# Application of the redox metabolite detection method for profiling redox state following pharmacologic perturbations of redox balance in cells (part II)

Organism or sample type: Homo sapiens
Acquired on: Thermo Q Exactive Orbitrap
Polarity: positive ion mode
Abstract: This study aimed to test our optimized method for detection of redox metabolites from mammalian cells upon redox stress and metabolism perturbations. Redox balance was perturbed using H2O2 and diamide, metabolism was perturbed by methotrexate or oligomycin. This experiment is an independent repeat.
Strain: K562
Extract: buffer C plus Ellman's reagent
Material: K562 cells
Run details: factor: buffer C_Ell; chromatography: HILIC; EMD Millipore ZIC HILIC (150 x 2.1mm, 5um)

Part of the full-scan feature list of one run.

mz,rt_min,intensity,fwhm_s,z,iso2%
365.105,10.41,3.2e5,17,-,-
492.008,10.41,2.7e5,24,-,-
191.066,10.41,2.5e5,17,-,-
112.112,10.41,2.3e5,11,-,-
233.026,10.41,1.9e5,17,-,-
158.154,10.41,1.8e5,532,-,-
175.119,10.41,1.6e5,20,-,-
204.134,10.41,1.4e5,9,-,-
464.044,10.41,1.3e5,13,-,-
371.036,10.41,1.2e5,11,-,-
513.976,10.41,1.2e5,13,-,-
72.081,10.41,1.2e5,13,-,-
297.084,10.41,1.2e5,9,-,-
347.167,10.41,1.1e5,11,-,-
262.150,10.41,9.0e4,9,-,-
82.014,10.41,8.9e4,20,-,-
431.383,10.41,8.4e4,17,-,-
355.068,10.41,7.3e4,13,-,-
228.037,10.41,7.2e4,9,-,-
250.093,10.41,6.6e4,17,-,-
169.133,10.41,6.4e4,9,-,-
400.243,10.41,5.7e4,17,-,-
129.138,10.45,6.6e5,13,-,-
349.054,10.45,5.7e5,13,1,-
263.012,10.45,5.6e5,11,-,-
232.140,10.45,5.3e5,11,-,-
235.092,10.45,4.8e5,17,1,-
158.165,10.45,4.3e5,17,-,-
234.077,10.45,3.7e5,17,-,-
231.026,10.45,3.5e5,13,-,-
187.071,10.45,2.9e5,13,-,-
137.046,10.45,2.1e5,11,-,-
226.180,10.45,2.0e5,241,-,-
313.143,10.45,1.9e5,523,-,-
950.821,10.45,1.7e5,9,-,-
255.008,10.45,1.6e5,11,-,-
318.201,10.45,1.6e5,13,-,-
294.054,10.45,1.5e5,124,-,-
233.042,10.45,1.5e5,11,-,-
265.126,10.45,1.4e5,9,-,-
157.074,10.45,1.3e5,13,-,-
156.987,10.45,8.2e4,9,-,-
151.112,10.45,6.3e4,15,-,-
250.188,10.45,5.6e4,11,-,-
268.102,10.48,2.7e5,17,-,-
274.990,10.48,1.4e5,15,-,-
261.119,10.48,1.3e5,11,-,-
421.335,10.48,1.1e5,165,-,-
436.073,10.48,9.7e4,9,-,-
203.183,10.48,8.1e4,28,-,-
304.248,10.48,6.9e4,24,-,-
374.062,10.48,6.6e4,22,-,-
120.055,10.48,5.8e4,22,-,-
111.055,10.48,5.1e4,11,-,-
142.026,10.52,2.8e5,13,-,-
276.155,10.52,2.6e5,13,-,-
195.123,10.52,2.1e5,504,-,-
231.011,10.52,1.9e5,11,-,-
241.048,10.52,1.6e5,13,-,-
287.052,10.52,1.2e5,13,-,-
285.200,10.52,8.5e4,15,-,-
220.118,10.52,7.6e4,9,-,-
372.065,10.52,7.2e4,11,-,-
184.138,10.52,6.9e4,9,-,-
205.086,10.52,6.5e4,9,-,-
464.373,10.52,6.5e4,15,-,-
251.185,10.52,5.7e4,15,-,-
128.070,10.52,5.6e4,11,-,-
253.008,10.55,5.7e5,20,-,-
184.065,10.55,4.7e5,28,-,-
262.103,10.55,4.6e5,37,1,-
184.066,10.55,4.2e5,20,-,-
276.084,10.55,2.6e5,9,-,-
210.061,10.55,2.1e5,30,-,-
774.986,10.55,9.6e4,11,3,-
248.052,10.55,8.4e4,13,-,-
254.086,10.55,8.4e4,13,-,-
220.133,10.55,7.4e4,15,-,-
237.108,10.55,6.7e4,20,-,-
132.077,10.59,1.1e6,37,-,-
138.055,10.59,8.6e5,15,-,-
338.076,10.59,5.4e5,13,-,-
261.108,10.59,3.1e5,15,-,-
243.097,10.59,2.4e5,15,-,-
97.028,10.59,2.3e5,17,-,-
262.906,10.59,2.2e5,15,-,-
168.065,10.59,2.1e5,15,-,-
213.015,10.59,2.1e5,13,-,-
436.865,10.59,2.0e5,15,-,-
230.042,10.59,1.3e5,26,-,-
293.097,10.59,9.1e4,13,-,-
149.023,10.63,6.3e5,530,1,-
430.861,10.63,6.2e5,17,-,-
142.948,10.63,5.9e5,19,-,-
221.076,10.63,5.2e5,19,-,-
190.107,10.63,4.3e5,159,-,-
176.961,10.63,3.9e5,15,-,-
433.886,10.63,2.6e5,13,-,-
658.741,10.63,2.1e5,11,-,-
256.927,10.63,2.1e5,15,-,-
209.059,10.63,1.8e5,15,-,-
145.049,10.63,1.8e5,22,-,-
452.843,10.63,1.7e5,15,-,-
120.966,10.63,1.4e5,13,-,-
332.884,10.63,1.4e5,15,-,-
203.006,10.63,1.4e5,13,-,-
338.901,10.63,1.2e5,11,-,-
218.984,10.63,1.2e5,15,-,-
504.963,10.63,1.1e5,13,-,-
305.000,10.63,1.0e5,11,-,-
680.722,10.63,9.4e4,9,-,-
275.934,10.63,8.8e4,15,-,-
204.050,10.63,8.2e4,13,-,-
136.931,10.63,6.9e4,11,-,-
187.080,10.63,6.5e4,15,-,-
194.066,10.63,5.9e4,9,-,-
602.941,10.63,5.8e4,9,-,-
116.011,10.63,5.5e4,9,-,-
337.115,10.63,5.3e4,11,-,-
112.039,10.63,5.2e4,13,-,-
399.346,10.63,5.1e4,9,-,-
167.106,10.63,4.9e4,13,-,-
460.824,10.66,4.6e5,13,-,-
414.884,10.66,4.5e5,15,1,-
475.095,10.66,4.5e5,17,-,-
336.893,10.66,4.2e5,13,-,-
196.961,10.66,3.8e5,15,-,-
218.124,10.66,3.6e5,13,-,-
500.023,10.66,3.4e5,15,1,-
306.094,10.66,3.3e5,26,-,-
482.996,10.66,3.2e5,15,-,-
240.924,10.66,2.4e5,15,-,-
288.084,10.66,2.4e5,9,-,-
212.032,10.66,2.4e5,13,-,-
279.158,10.66,1.7e5,536,-,-
528.838,10.66,1.7e5,13,-,-
339.344,10.66,1.5e5,159,-,-
382.959,10.66,1.2e5,9,-,-
260.052,10.66,1.2e5,19,-,-
400.900,10.66,1.1e5,13,-,-
700.918,10.66,8.8e4,9,-,-
373.911,10.66,8.7e4,11,-,-
172.152,10.66,8.4e4,32,-,-
278.063,10.66,8.3e4,17,-,-
550.821,10.66,8.3e4,11,-,-
482.806,10.66,8.2e4,11,-,-
166.086,10.66,7.8e4,17,-,-
650.760,10.66,7.6e4,9,-,-
265.179,10.66,7.2e4,22,-,-
205.086,10.66,6.4e4,9,-,-
178.122,10.66,6.0e4,11,-,-
280.103,10.66,5.7e4,15,-,-
245.056,10.70,1.0e6,11,-,-
357.055,10.70,4.2e5,13,-,-
638.927,10.70,2.3e5,9,-,-
207.005,10.70,1.8e5,13,-,-
174.039,10.70,1.8e5,43,-,-
228.232,10.70,1.7e5,528,-,-
950.708,10.70,1.6e5,11,-,-
187.126,10.70,1.5e5,246,-,-
667.121,10.70,1.4e5,15,-,-
358.875,10.70,1.2e5,15,-,-
267.038,10.70,1.1e5,9,-,-
290.123,10.70,9.0e4,35,-,-
404.941,10.70,8.9e4,9,-,-
249.091,10.70,8.6e4,13,-,-
131.162,10.70,6.7e4,26,-,-
217.082,10.70,6.3e4,15,-,-
538.162,10.70,5.3e4,11,-,-
109.028,10.74,5.8e5,15,-,-
271.041,10.74,2.8e5,13,-,-
192.987,10.74,2.1e5,13,-,-
134.027,10.74,2.1e5,13,-,-
184.084,10.74,1.9e5,24,-,-
240.142,10.74,1.7e5,174,-,-
414.005,10.74,1.5e5,198,-,-
476.098,10.74,1.2e5,13,-,-
219.097,10.74,1.2e5,9,-,-
184.087,10.74,1.1e5,13,-,-
142.050,10.74,8.4e4,11,-,-
402.977,10.74,8.1e4,13,-,-
416.872,10.74,7.4e4,17,-,-
250.092,10.74,6.4e4,9,-,-
274.091,10.74,6.0e4,11,-,-
129.018,10.74,6.0e4,13,-,-
278.202,10.74,5.6e4,15,-,-
181.070,10.77,1.1e6,11,-,-
248.087,10.77,1.1e6,15,-,-
184.049,10.77,9.2e5,13,-,-
171.005,10.77,5.0e5,13,-,-
132.065,10.77,3.3e5,58,-,-
233.113,10.77,1.9e5,11,-,-
240.026,10.77,1.6e5,11,-,-
163.060,10.77,1.5e5,9,-,-
132.102,10.77,1.5e5,91,-,-
260.196,10.77,1.1e5,9,-,-
244.092,10.77,1.0e5,13,-,-
231.061,10.77,9.8e4,11,-,-
208.045,10.77,9.6e4,28,-,-
100.112,10.77,9.4e4,78,-,-
